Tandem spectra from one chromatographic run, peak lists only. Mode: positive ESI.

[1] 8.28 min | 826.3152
181.032 : 5; 247.143 : 6; 252.124 : 7; 259.168 : 5; 297.179 : 5; 299.246 : 5; 409.179 : 5; 508.436 : 5; 528.766 : 6; 556.310 : 5; 557.169 : 9; 558.161 : 4; 559.193 : 5; 588.159 : 5; 613.763 : 5; 614.186 : 18; 615.172 : 5; 615.941 : 6; 616.070 : 6; 616.176 : 100; 616.358 : 6; 617.082 : 5; 617.182 : 68; 618.181 : 31; 618.297 : 5; 626.162 : 8; 634.187 : 6; 635.201 : 5; 657.205 : 6; 658.240 : 6; 666.118 : 6; 672.142 : 5; 690.848 : 5; 710.120 : 6; 712.087 : 5; 768.122 : 7

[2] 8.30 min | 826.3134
105.032 : 4; 168.052 : 6; 173.078 : 4; 381.184 : 3; 414.197 : 3; 437.192 : 3; 444.874 : 3; 469.091 : 3; 509.943 : 4; 511.924 : 3; 514.460 : 4; 534.169 : 3; 555.163 : 4; 557.154 : 8; 582.858 : 4; 598.050 : 3; 614.179 : 12; 615.176 : 3; 616.177 : 100; 616.321 : 3; 616.988 : 4; 617.179 : 47; 618.181 : 7; 619.183 : 4; 629.888 : 3; 634.181 : 5; 656.140 : 5; 657.227 : 4; 664.093 : 3; 671.670 : 4; 711.997 : 4; 741.362 : 4; 771.370 : 4; 808.236 : 4; 823.767 : 3; 824.275 : 3

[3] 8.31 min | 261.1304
135.078 : 12; 149.015 : 8; 150.026 : 14; 179.175 : 10; 185.028 : 13; 189.145 : 10; 201.033 : 12; 203.149 : 15; 205.036 : 8; 220.955 : 10; 231.017 : 9; 237.032 : 13; 245.072 : 11; 251.140 : 14; 259.117 : 13; 259.145 : 16; 261.130 : 100

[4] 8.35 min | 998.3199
103.041 : 6; 209.092 : 4; 305.902 : 5; 311.999 : 4; 342.170 : 4; 346.123 : 4; 521.140 : 5; 521.177 : 3; 545.141 : 4; 552.134 : 4; 557.152 : 6; 570.170 : 5; 614.171 : 11; 615.180 : 6; 616.103 : 5; 616.174 : 100; 616.325 : 5; 616.589 : 4; 616.789 : 3; 617.177 : 56; 617.265 : 5; 617.600 : 5; 618.185 : 13; 618.246 : 4; 619.606 : 4; 622.470 : 4; 626.957 : 4; 632.184 : 5; 634.183 : 9; 636.205 : 5; 668.124 : 4; 676.206 : 3; 762.121 : 4; 765.572 : 4; 859.765 : 5; 996.435 : 4

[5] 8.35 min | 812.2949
168.124 : 6; 184.076 : 6; 195.107 : 5; 305.168 : 3; 345.144 : 4; 391.121 : 4; 400.308 : 9; 430.117 : 4; 437.191 : 17; 498.141 : 6; 501.310 : 4; 504.020 : 4; 557.163 : 17; 558.158 : 4; 594.137 : 4; 614.180 : 6; 615.197 : 3; 615.466 : 3; 616.174 : 100; 616.413 : 3; 617.177 : 41; 618.178 : 16; 619.240 : 3; 634.183 : 9; 635.182 : 3; 646.383 : 5; 657.209 : 5; 682.158 : 4; 722.259 : 4; 724.018 : 4; 735.262 : 3; 740.998 : 3; 748.980 : 4; 759.550 : 4; 764.137 : 4; 770.045 : 3

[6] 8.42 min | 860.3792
219.074 : 3; 267.107 : 5; 313.053 : 3; 382.835 : 3; 408.250 : 3; 451.236 : 3; 475.909 : 3; 524.723 : 3; 546.056 : 4; 556.192 : 3; 556.230 : 3; 557.165 : 8; 558.160 : 9; 581.792 : 3; 600.107 : 3; 614.176 : 4; 615.179 : 7; 616.059 : 3; 616.175 : 100; 616.267 : 3; 617.181 : 42; 617.540 : 4; 618.172 : 18; 632.175 : 3; 634.185 : 8; 634.330 : 4; 635.187 : 4; 648.949 : 3; 678.172 : 3; 694.866 : 3; 714.114 : 4; 761.271 : 3; 772.093 : 3; 785.112 : 4; 843.464 : 4; 858.088 : 4

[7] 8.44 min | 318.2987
110.998 : 9; 119.087 : 9; 137.098 : 9; 138.096 : 7; 139.109 : 7; 141.074 : 9; 161.128 : 8; 163.145 : 9; 177.145 : 7; 197.157 : 10; 198.961 : 7; 215.152 : 10; 222.041 : 7; 226.031 : 8; 233.128 : 10; 237.957 : 9; 240.044 : 9; 245.223 : 17; 251.062 : 9; 255.071 : 8; 259.164 : 13; 263.232 : 17; 264.236 : 9; 267.074 : 9; 277.154 : 8; 281.187 : 9; 282.279 : 16; 283.273 : 13; 289.170 : 12; 293.125 : 9; 300.289 : 24; 300.337 : 10; 315.849 : 8; 316.182 : 8; 316.320 : 27; 318.299 : 100

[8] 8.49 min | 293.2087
113.058 : 9; 119.928 : 10; 125.099 : 11; 139.107 : 7; 149.129 : 7; 158.962 : 7; 171.135 : 7; 172.182 : 6; 175.095 : 10; 177.005 : 6; 178.128 : 14; 185.188 : 11; 195.171 : 6; 203.105 : 11; 210.979 : 14; 214.121 : 7; 221.011 : 9; 229.141 : 7; 232.936 : 11; 233.121 : 9; 233.161 : 10; 233.194 : 9; 233.884 : 7; 234.779 : 12; 247.975 : 11; 265.132 : 9; 272.944 : 8; 274.190 : 9; 277.222 : 7; 279.220 : 10; 291.158 : 8; 291.196 : 5; 293.207 : 100

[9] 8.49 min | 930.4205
107.966 : 2; 123.083 : 1; 219.071 : 2; 294.212 : 1; 360.091 : 2; 432.078 : 1; 443.851 : 1; 502.874 : 1; 521.136 : 2; 538.469 : 2; 541.934 : 2; 557.161 : 3; 559.597 : 1; 586.266 : 2; 614.178 : 14; 615.143 : 2; 615.186 : 4; 615.487 : 2; 616.177 : 100; 616.268 : 2; 616.350 : 2; 616.522 : 2; 616.954 : 2; 617.181 : 47; 617.278 : 3; 618.185 : 15; 623.711 : 2; 634.181 : 5; 635.192 : 3; 648.250 : 2; 789.044 : 2; 797.718 : 1; 842.772 : 2; 866.213 : 1; 916.449 : 1; 927.083 : 1

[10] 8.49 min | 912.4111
159.088 : 7; 193.091 : 5; 211.063 : 6; 305.117 : 6; 339.096 : 6; 359.208 : 7; 476.801 : 7; 521.179 : 8; 521.799 : 6; 557.163 : 8; 582.181 : 6; 594.172 : 11; 598.154 : 7; 614.179 : 18; 615.931 : 5; 616.175 : 100; 616.284 : 11; 617.175 : 50; 617.279 : 7; 617.506 : 7; 618.183 : 11; 619.177 : 6; 656.164 : 7; 658.184 : 6; 675.142 : 6; 690.160 : 8; 692.123 : 6; 701.132 : 6; 708.150 : 10; 712.877 : 6; 718.131 : 5; 739.133 : 6; 760.082 : 6; 780.079 : 6; 800.798 : 5; 910.309 : 5

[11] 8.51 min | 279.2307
96.043 : 27; 98.975 : 19; 105.032 : 35; 107.061 : 30; 107.085 : 22; 108.045 : 54; 119.080 : 24; 124.086 : 84; 125.090 : 51; 144.041 : 24; 145.066 : 28; 149.005 : 21; 149.022 : 21; 149.131 : 26; 156.012 : 100; 161.982 : 24; 171.143 : 36; 173.128 : 32; 186.033 : 21; 195.113 : 27; 198.068 : 25; 202.994 : 29; 204.042 : 60; 205.038 : 24; 209.078 : 24; 213.115 : 45; 216.092 : 22; 222.094 : 28; 223.165 : 19; 227.159 : 22; 233.137 : 18; 235.169 : 30; 259.321 : 19; 261.222 : 32; 262.220 : 27; 279.233 : 19

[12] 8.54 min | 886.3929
165.925 : 9; 189.071 : 11; 195.099 : 11; 213.885 : 10; 236.922 : 9; 294.133 : 8; 294.198 : 12; 294.225 : 9; 295.109 : 11; 361.219 : 11; 380.199 : 9; 418.195 : 9; 438.890 : 10; 443.847 : 9; 457.742 : 8; 471.129 : 9; 475.255 : 10; 499.927 : 11; 527.135 : 9; 554.740 : 9; 557.177 : 19; 583.141 : 9; 583.765 : 10; 605.902 : 9; 614.178 : 13; 615.191 : 10; 615.975 : 10; 616.173 : 100; 617.175 : 44; 619.176 : 13; 635.192 : 10; 672.149 : 9; 679.148 : 11; 706.099 : 9; 764.204 : 13; 827.159 : 11

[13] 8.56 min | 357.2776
86.993 : 23; 109.099 : 26; 119.085 : 26; 133.102 : 31; 144.906 : 27; 149.129 : 29; 163.110 : 24; 173.136 : 32; 177.126 : 26; 185.076 : 53; 221.163 : 28; 243.078 : 29; 247.052 : 22; 254.063 : 22; 303.179 : 26; 306.212 : 27; 307.270 : 21; 313.694 : 39; 322.251 : 22; 329.070 : 26; 337.072 : 36; 337.220 : 24; 341.239 : 25; 344.332 : 24; 346.077 : 100; 347.079 : 24; 355.229 : 22; 355.290 : 25; 357.278 : 50

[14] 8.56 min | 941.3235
241.763 : 10; 256.993 : 10; 273.164 : 10; 319.065 : 10; 340.257 : 7; 493.883 : 7; 499.190 : 7; 521.141 : 9; 525.261 : 8; 533.935 : 7; 543.231 : 7; 558.135 : 10; 613.107 : 9; 614.172 : 16; 616.054 : 8; 616.175 : 100; 616.262 : 7; 616.405 : 9; 617.017 : 12; 617.180 : 29; 617.281 : 9; 618.174 : 29; 619.088 : 7; 619.162 : 8; 634.173 : 8; 641.159 : 9; 644.253 : 10; 661.140 : 7; 663.816 : 9; 672.124 : 7; 722.126 : 9; 732.377 : 7; 811.069 : 11; 819.163 : 8; 836.344 : 9; 871.963 : 7

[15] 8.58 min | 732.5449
114.075 : 14; 184.076 : 17; 193.147 : 15; 209.184 : 17; 212.037 : 16; 437.173 : 14; 482.249 : 15; 517.295 : 15; 518.010 : 17; 557.163 : 21; 559.156 : 14; 589.552 : 19; 599.163 : 18; 604.988 : 14; 615.087 : 14; 615.160 : 16; 616.174 : 16; 617.178 : 19; 630.416 : 16; 631.162 : 85; 632.098 : 15; 632.171 : 96; 633.174 : 14; 648.205 : 15; 656.193 : 17; 658.185 : 100; 659.189 : 22; 672.209 : 20; 674.171 : 16; 676.194 : 19; 690.098 : 15; 693.577 : 15; 708.102 : 19; 715.514 : 19; 718.206 : 49; 732.549 : 47

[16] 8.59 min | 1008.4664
107.968 : 18; 199.118 : 12; 267.152 : 11; 279.087 : 14; 357.210 : 10; 414.115 : 11; 457.201 : 11; 477.267 : 11; 572.199 : 10; 589.862 : 12; 595.160 : 12; 614.194 : 19; 615.181 : 11; 616.039 : 12; 616.177 : 100; 617.187 : 29; 618.183 : 16; 619.513 : 10; 628.192 : 10; 632.155 : 10; 634.187 : 13; 635.198 : 10; 642.160 : 13; 653.073 : 10; 656.155 : 15; 677.805 : 9; 678.136 : 12; 700.116 : 12; 734.832 : 13; 745.454 : 17; 756.075 : 11; 876.082 : 12; 928.288 : 15; 953.742 : 14; 976.562 : 13; 978.246 : 10

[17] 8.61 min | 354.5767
101.950 : 96; 107.974 : 68; 114.935 : 67; 161.088 : 62; 161.130 : 71; 167.056 : 78; 167.110 : 68; 167.146 : 83; 193.078 : 68; 230.151 : 82; 231.141 : 68; 239.170 : 97; 243.987 : 100; 268.141 : 75; 281.007 : 83; 293.040 : 72; 293.146 : 61; 301.192 : 71; 310.117 : 61; 313.892 : 62; 332.060 : 90; 332.310 : 58; 337.166 : 71; 345.078 : 89; 345.676 : 72; 352.660 : 61

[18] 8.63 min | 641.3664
141.013 : 16; 175.145 : 15; 199.023 : 16; 200.149 : 16; 211.138 : 12; 231.093 : 14; 270.981 : 18; 278.115 : 12; 279.101 : 12; 312.017 : 13; 319.222 : 15; 332.035 : 16; 339.206 : 16; 343.231 : 14; 361.239 : 14; 407.332 : 13; 421.083 : 16; 456.348 : 14; 464.337 : 13; 465.345 : 14; 466.353 : 14; 473.216 : 13; 482.346 : 13; 513.338 : 12; 521.155 : 16; 528.209 : 14; 538.234 : 12; 558.169 : 14; 565.784 : 13; 582.192 : 13; 599.252 : 13; 616.180 : 23; 618.193 : 15; 639.347 : 25; 639.404 : 12; 641.366 : 100

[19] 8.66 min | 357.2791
117.087 : 18; 136.115 : 19; 147.111 : 21; 149.134 : 17; 163.150 : 18; 173.128 : 17; 177.026 : 18; 182.098 : 17; 187.160 : 20; 196.136 : 19; 213.069 : 19; 215.091 : 20; 247.168 : 20; 259.008 : 22; 276.209 : 20; 302.048 : 23; 303.009 : 19; 313.198 : 20; 324.131 : 21; 325.231 : 21; 332.818 : 17; 336.680 : 23; 336.991 : 24; 337.027 : 17; 339.239 : 17; 343.330 : 20; 345.076 : 17; 345.396 : 16; 346.080 : 49; 347.076 : 20; 347.168 : 20; 348.079 : 45; 355.087 : 37; 357.279 : 100

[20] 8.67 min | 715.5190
117.089 : 52; 118.092 : 24; 121.100 : 21; 129.081 : 17; 175.133 : 57; 176.134 : 25; 191.129 : 19; 233.173 : 52; 236.078 : 18; 291.213 : 43; 349.259 : 26; 367.267 : 18; 449.060 : 20; 466.343 : 29; 483.354 : 21; 484.126 : 17; 524.156 : 19; 529.099 : 21; 599.166 : 30; 610.118 : 19; 616.178 : 36; 617.177 : 20; 630.189 : 20; 631.158 : 31; 632.169 : 75; 656.183 : 18; 658.180 : 100; 658.268 : 32; 659.184 : 39; 672.128 : 46; 688.136 : 22; 690.149 : 44; 698.134 : 18; 699.064 : 19; 700.118 : 35; 715.510 : 38

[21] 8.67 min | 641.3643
163.150 : 12; 173.075 : 12; 176.151 : 11; 199.045 : 12; 258.988 : 13; 313.124 : 11; 316.991 : 14; 325.163 : 10; 331.180 : 13; 356.140 : 11; 367.271 : 15; 407.853 : 10; 426.349 : 11; 430.162 : 10; 437.940 : 11; 465.331 : 16; 466.429 : 14; 483.345 : 11; 484.132 : 14; 507.154 : 16; 522.985 : 12; 527.144 : 12; 542.994 : 13; 547.725 : 10; 549.163 : 13; 557.170 : 11; 570.161 : 13; 571.995 : 12; 579.220 : 14; 614.161 : 13; 616.184 : 23; 617.177 : 12; 638.282 : 14; 639.360 : 10; 639.533 : 13; 641.364 : 100

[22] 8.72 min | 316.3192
106.087 : 8; 119.087 : 6; 120.078 : 5; 133.103 : 6; 141.998 : 4; 149.063 : 5; 156.080 : 7; 174.123 : 6; 177.124 : 6; 183.126 : 5; 206.061 : 5; 217.118 : 7; 222.195 : 6; 227.069 : 5; 227.195 : 6; 231.080 : 7; 233.082 : 5; 245.232 : 6; 247.246 : 4; 252.042 : 6; 253.249 : 6; 255.186 : 5; 255.224 : 4; 261.229 : 4; 268.307 : 5; 275.984 : 4; 283.277 : 4; 294.109 : 6; 297.278 : 6; 299.269 : 6; 300.161 : 5; 307.670 : 6; 313.039 : 6; 314.074 : 5; 314.279 : 5; 316.321 : 100

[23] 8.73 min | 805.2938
115.035 : 8; 171.059 : 10; 265.174 : 8; 266.908 : 9; 275.057 : 13; 301.177 : 12; 305.238 : 10; 322.861 : 11; 327.964 : 8; 337.111 : 14; 338.846 : 14; 420.201 : 13; 498.141 : 9; 508.860 : 8; 520.237 : 10; 523.193 : 9; 557.257 : 17; 589.837 : 9; 614.175 : 9; 614.648 : 12; 616.175 : 100; 616.986 : 8; 617.182 : 17; 618.187 : 9; 632.174 : 8; 635.848 : 10; 651.052 : 10; 655.197 : 9; 657.183 : 11; 701.057 : 8; 712.833 : 9; 714.145 : 9; 737.490 : 9; 738.495 : 8; 740.208 : 9; 741.193 : 9

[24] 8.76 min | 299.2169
45.040 : 15; 95.082 : 12; 99.042 : 9; 109.101 : 20; 111.076 : 12; 123.088 : 13; 135.113 : 9; 151.111 : 12; 153.085 : 10; 156.135 : 10; 162.070 : 10; 163.026 : 9; 163.150 : 16; 170.190 : 9; 179.138 : 10; 191.990 : 12; 205.010 : 14; 210.194 : 8; 211.201 : 13; 252.265 : 19; 257.126 : 9; 265.209 : 9; 265.244 : 10; 265.275 : 14; 267.988 : 9; 279.231 : 11; 280.233 : 11; 282.277 : 100; 282.306 : 9; 282.319 : 13; 283.281 : 23; 284.034 : 11; 284.170 : 9; 284.284 : 12; 297.172 : 11; 299.217 : 62

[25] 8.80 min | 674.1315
320.943 : 5; 327.134 : 6; 352.279 : 5; 357.164 : 7; 369.102 : 5; 393.106 : 6; 396.091 : 5; 396.942 : 7; 453.062 : 6; 475.385 : 7; 509.085 : 6; 526.446 : 7; 538.560 : 6; 539.281 : 5; 541.194 : 6; 557.161 : 31; 557.342 : 8; 558.169 : 8; 558.239 : 12; 559.156 : 6; 614.184 : 15; 615.181 : 7; 615.694 : 8; 616.178 : 100; 617.180 : 31; 617.303 : 6; 617.343 : 8; 618.171 : 11; 627.112 : 5; 634.188 : 6; 635.182 : 7; 654.145 : 6; 656.153 : 10; 656.185 : 7; 656.257 : 5; 674.133 : 7

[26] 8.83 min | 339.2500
133.089 : 10; 136.921 : 25; 154.931 : 36; 167.030 : 9; 172.942 : 17; 186.221 : 10; 190.954 : 36; 196.070 : 9; 197.973 : 8; 208.965 : 25; 210.996 : 8; 220.875 : 13; 231.988 : 10; 259.158 : 9; 266.954 : 10; 275.192 : 9; 276.133 : 10; 277.247 : 10; 279.184 : 10; 280.134 : 9; 299.166 : 12; 300.854 : 10; 301.209 : 9; 303.165 : 9; 305.145 : 9; 319.229 : 16; 321.267 : 12; 323.124 : 24; 323.226 : 11; 332.104 : 11; 337.241 : 37; 337.271 : 9; 339.248 : 100

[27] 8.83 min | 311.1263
99.076 : 14; 108.044 : 21; 131.083 : 15; 141.126 : 13; 142.936 : 13; 142.969 : 11; 144.935 : 16; 155.068 : 19; 156.009 : 19; 156.078 : 23; 157.048 : 16; 157.073 : 11; 158.084 : 12; 159.118 : 14; 163.026 : 13; 165.086 : 11; 167.056 : 11; 175.000 : 12; 189.128 : 13; 198.970 : 15; 206.996 : 10; 253.189 : 11; 263.148 : 11; 269.268 : 12; 272.147 : 13; 277.216 : 20; 279.270 : 11; 291.887 : 12; 294.184 : 11; 294.212 : 13; 296.206 : 11; 296.360 : 13; 300.340 : 14; 309.131 : 13; 309.199 : 10; 311.126 : 100

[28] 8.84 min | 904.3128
142.934 : 6; 144.038 : 6; 293.203 : 6; 311.131 : 6; 312.217 : 7; 320.025 : 5; 348.918 : 5; 353.205 : 5; 360.136 : 6; 373.231 : 5; 391.228 : 5; 396.103 : 5; 396.206 : 5; 457.261 : 6; 521.150 : 5; 558.162 : 9; 606.323 : 7; 614.195 : 11; 615.177 : 6; 616.175 : 100; 616.331 : 6; 617.174 : 63; 617.491 : 5; 618.166 : 14; 618.243 : 6; 619.175 : 6; 620.160 : 5; 632.105 : 5; 634.261 : 6; 651.199 : 5; 667.118 : 6; 731.059 : 5; 754.327 : 6; 795.025 : 6; 900.809 : 5; 904.321 : 33

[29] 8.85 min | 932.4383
160.946 : 6; 161.060 : 4; 337.246 : 6; 339.107 : 6; 433.194 : 4; 442.416 : 5; 448.824 : 5; 458.022 : 4; 495.054 : 4; 518.091 : 6; 527.148 : 4; 531.150 : 6; 553.163 : 5; 558.171 : 5; 614.181 : 13; 614.235 : 4; 615.182 : 4; 616.176 : 100; 616.576 : 6; 617.178 : 33; 617.611 : 5; 618.177 : 10; 619.183 : 5; 619.246 : 4; 633.755 : 4; 634.176 : 4; 635.188 : 4; 645.050 : 5; 650.136 : 10; 664.215 : 4; 690.137 : 5; 715.188 : 5; 717.156 : 6; 723.078 : 4; 758.105 : 4; 911.416 : 5

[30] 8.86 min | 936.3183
68.007 : 10; 239.102 : 9; 311.143 : 13; 313.237 : 11; 339.187 : 11; 341.322 : 9; 361.121 : 11; 456.870 : 13; 465.708 : 10; 477.172 : 10; 483.048 : 10; 501.061 : 13; 504.226 : 11; 516.052 : 9; 556.802 : 9; 557.161 : 10; 599.295 : 11; 614.214 : 13; 616.175 : 92; 617.180 : 100; 617.244 : 11; 618.183 : 42; 619.182 : 22; 620.231 : 10; 645.182 : 11; 650.136 : 10; 671.397 : 11; 690.153 : 9; 748.105 : 9; 761.020 : 9; 762.023 : 9; 913.388 : 9; 918.261 : 9; 920.359 : 11; 934.318 : 9; 936.328 : 23

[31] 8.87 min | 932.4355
119.076 : 6; 171.073 : 7; 191.182 : 9; 206.136 : 7; 260.093 : 9; 333.202 : 6; 361.144 : 7; 412.168 : 6; 443.068 : 6; 447.091 : 6; 499.208 : 7; 543.147 : 6; 557.241 : 9; 572.656 : 6; 573.165 : 6; 591.538 : 6; 597.277 : 6; 613.068 : 6; 614.180 : 15; 615.182 : 7; 615.966 : 6; 616.177 : 100; 616.306 : 11; 617.177 : 55; 618.180 : 19; 621.459 : 7; 634.190 : 11; 634.251 : 6; 636.185 : 7; 691.177 : 6; 699.065 : 6; 720.215 : 6; 723.104 : 6; 819.265 : 6; 840.333 : 6; 923.776 : 7

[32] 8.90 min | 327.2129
98.973 : 5; 107.083 : 4; 107.966 : 5; 115.048 : 4; 117.067 : 7; 130.063 : 7; 135.048 : 6; 142.938 : 5; 145.097 : 5; 153.087 : 5; 157.123 : 6; 158.086 : 7; 181.120 : 12; 183.137 : 6; 190.086 : 6; 191.077 : 5; 199.146 : 6; 200.239 : 7; 205.178 : 8; 205.201 : 4; 211.103 : 6; 213.124 : 5; 215.195 : 6; 232.127 : 5; 249.178 : 7; 262.185 : 6; 266.292 : 5; 290.944 : 4; 295.222 : 6; 301.091 : 6; 310.305 : 5; 311.125 : 14; 316.935 : 6; 321.210 : 7; 323.022 : 7; 327.213 : 100

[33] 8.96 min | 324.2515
124.109 : 17; 125.938 : 17; 130.000 : 21; 153.063 : 15; 154.935 : 10; 156.144 : 17; 163.023 : 15; 165.081 : 18; 166.081 : 18; 169.985 : 17; 172.117 : 12; 185.074 : 12; 189.167 : 19; 193.133 : 17; 199.168 : 100; 199.205 : 14; 200.172 : 15; 203.178 : 14; 208.118 : 15; 239.979 : 12; 261.098 : 21; 264.272 : 11; 267.237 : 22; 277.091 : 14; 282.034 : 17; 283.084 : 13; 287.196 : 16; 292.010 : 19; 303.227 : 12; 303.290 : 17; 305.245 : 10; 307.175 : 21; 307.215 : 26; 307.336 : 16; 315.991 : 12; 324.252 : 71

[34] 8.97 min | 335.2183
116.986 : 10; 125.141 : 12; 135.119 : 18; 149.015 : 10; 149.095 : 8; 171.141 : 14; 172.138 : 10; 179.178 : 11; 199.166 : 10; 210.996 : 12; 224.057 : 8; 253.254 : 8; 255.113 : 13; 255.135 : 8; 257.273 : 20; 261.098 : 10; 263.003 : 10; 263.251 : 11; 264.010 : 10; 271.207 : 11; 273.152 : 11; 276.054 : 11; 277.098 : 10; 281.245 : 12; 282.255 : 12; 284.923 : 11; 291.205 : 13; 295.113 : 11; 295.188 : 10; 296.159 : 13; 299.263 : 31; 315.193 : 9; 317.246 : 9; 333.155 : 7; 333.220 : 12; 335.219 : 100

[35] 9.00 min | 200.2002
91.053 : 5; 97.936 : 2; 99.078 : 3; 102.089 : 5; 105.030 : 6; 107.085 : 5; 115.966 : 5; 116.970 : 4; 130.063 : 4; 130.104 : 5; 132.986 : 5; 133.973 : 5; 138.051 : 4; 139.919 : 6; 153.950 : 5; 155.976 : 4; 156.076 : 5; 160.944 : 3; 163.151 : 6; 170.149 : 2; 172.078 : 6; 173.073 : 4; 180.118 : 4; 181.157 : 6; 182.192 : 4; 182.976 : 4; 186.114 : 6; 196.173 : 3; 198.126 : 15; 198.149 : 5; 200.199 : 100

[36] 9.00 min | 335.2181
97.105 : 13; 97.965 : 13; 107.048 : 12; 109.111 : 12; 117.099 : 11; 119.085 : 15; 133.137 : 12; 142.082 : 14; 147.113 : 13; 147.150 : 22; 151.101 : 14; 151.107 : 12; 159.118 : 14; 165.124 : 14; 169.123 : 13; 171.138 : 11; 178.160 : 13; 193.033 : 11; 193.080 : 14; 205.192 : 12; 221.147 : 11; 224.134 : 14; 233.106 : 11; 245.215 : 14; 261.233 : 14; 263.231 : 19; 281.247 : 18; 291.198 : 11; 295.229 : 12; 299.190 : 16; 299.259 : 11; 299.283 : 12; 301.958 : 13; 315.189 : 14; 333.236 : 12; 335.218 : 100

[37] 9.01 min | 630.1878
69.090 : 18; 97.099 : 13; 199.146 : 15; 202.963 : 13; 219.083 : 13; 299.153 : 14; 311.131 : 14; 312.667 : 12; 390.890 : 15; 392.660 : 13; 471.238 : 13; 501.342 : 17; 518.132 : 13; 528.130 : 14; 544.617 : 13; 555.172 : 17; 556.178 : 18; 557.164 : 37; 557.501 : 16; 558.161 : 22; 559.249 : 12; 569.138 : 24; 571.186 : 13; 572.133 : 15; 573.179 : 15; 574.175 : 15; 593.028 : 16; 605.115 : 15; 614.185 : 25; 615.192 : 25; 616.177 : 100; 617.181 : 16; 626.987 : 14; 627.164 : 25; 628.164 : 32; 630.180 : 18

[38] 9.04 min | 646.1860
133.064 : 12; 203.152 : 13; 245.025 : 19; 301.157 : 13; 329.132 : 14; 331.321 : 15; 401.083 : 14; 404.987 : 13; 435.033 : 13; 438.868 : 14; 497.130 : 19; 532.120 : 19; 539.137 : 14; 542.140 : 20; 553.144 : 15; 555.148 : 87; 556.151 : 19; 557.151 : 21; 559.328 : 14; 565.124 : 16; 569.178 : 13; 571.219 : 13; 589.123 : 14; 591.122 : 19; 591.235 : 17; 592.120 : 18; 603.163 : 60; 604.166 : 14; 614.155 : 28; 615.168 : 18; 630.194 : 16; 630.965 : 14; 631.161 : 39; 632.166 : 15; 644.006 : 85; 646.183 : 100

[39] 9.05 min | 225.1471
91.053 : 10; 97.025 : 11; 101.948 : 5; 121.041 : 14; 125.021 : 11; 140.051 : 14; 149.021 : 18; 150.023 : 23; 150.039 : 11; 167.125 : 12; 170.957 : 10; 177.058 : 15; 179.185 : 12; 181.069 : 7; 193.091 : 11; 193.116 : 15; 198.252 : 12; 206.927 : 17; 206.973 : 23; 207.044 : 7; 208.127 : 6; 217.071 : 14; 221.106 : 9; 222.177 : 12; 225.149 : 100

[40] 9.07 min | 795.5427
107.970 : 12; 172.065 : 13; 176.133 : 8; 233.176 : 11; 251.931 : 12; 289.183 : 12; 326.264 : 9; 338.971 : 11; 343.138 : 11; 350.267 : 12; 379.203 : 9; 397.283 : 12; 444.312 : 8; 449.215 : 8; 466.399 : 11; 481.232 : 8; 502.214 : 8; 517.444 : 9; 525.041 : 10; 555.039 : 9; 599.163 : 11; 614.170 : 8; 616.174 : 17; 617.183 : 8; 631.200 : 16; 654.114 : 8; 703.370 : 9; 705.127 : 8; 706.658 : 11; 722.131 : 10; 728.196 : 8; 774.564 : 8; 775.563 : 11; 791.589 : 13; 793.198 : 9; 795.542 : 100

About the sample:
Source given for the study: mixed oral bacterial isolates
Mass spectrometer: maXis
Sample: material: biofilm extract
Data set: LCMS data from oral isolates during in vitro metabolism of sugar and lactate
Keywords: oral bacteria
MassIVE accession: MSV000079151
